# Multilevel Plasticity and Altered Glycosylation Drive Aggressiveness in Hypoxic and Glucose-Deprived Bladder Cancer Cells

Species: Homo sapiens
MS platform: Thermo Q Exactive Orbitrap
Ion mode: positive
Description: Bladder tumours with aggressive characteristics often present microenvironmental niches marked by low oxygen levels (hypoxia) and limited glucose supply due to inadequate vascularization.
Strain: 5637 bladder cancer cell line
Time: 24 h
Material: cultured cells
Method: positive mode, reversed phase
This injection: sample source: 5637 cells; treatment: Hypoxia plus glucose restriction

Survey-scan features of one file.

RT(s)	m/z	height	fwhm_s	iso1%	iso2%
841	139.0747	5.8e4	47	-	-
841	291.2528	5.4e4	76	-	-
841	206.1176	5.3e4	16	-	-
841	91.0548	5.2e4	15	-	-
841	261.1307	4.8e4	7	-	-
842	505.3893	6.8e4	5	-	-
842	206.0997	5.9e4	63	-	-
842	460.3938	5.9e4	17	-	-
842	137.0960	4.3e4	12	-	-
843	419.3153	2.1e5	49	-	-
843	114.0983	8.5e4	19	-	-
845	150.0475	1.0e5	63	-	-
845	633.5046	6.7e4	89	-	-
845	150.0861	5.9e4	89	-	-
845	495.4755	5.2e4	11	-	-
845	114.1239	4.7e4	15	-	-
846	766.5349	6.6e4	82	-	-
846	150.0434	5.9e4	11	-	-
846	605.5312	5.7e4	27	-	-
846	595.5300	5.2e4	33	-	-
846	135.1173	4.9e4	13	-	-
846	599.5618	4.7e4	8	-	-
846	168.1383	4.6e4	28	-	-
847	420.3188	6.4e4	41	-	-
850	84.5088	6.0e4	5	-	-
850	536.5489	5.0e4	7	-	-
850	157.0835	4.7e4	7	-	-
850	128.1435	4.6e4	24	-	-
851	534.4582	7.1e4	11	-	-
851	245.1358	5.8e4	9	-	-
851	169.1223	5.5e4	8	-	-
853	136.0348	9.6e4	12	-	-
853	594.4775	6.5e4	85	-	-
853	178.1590	5.3e4	17	-	-
854	155.1067	5.5e4	82	-	-
854	199.1694	5.1e4	15	-	-
854	536.5184	4.8e4	12	-	-
854	114.0591	4.7e4	24	-	-
855	117.0955	5.1e4	21	-	-
855	460.3935	4.8e4	13	-	-
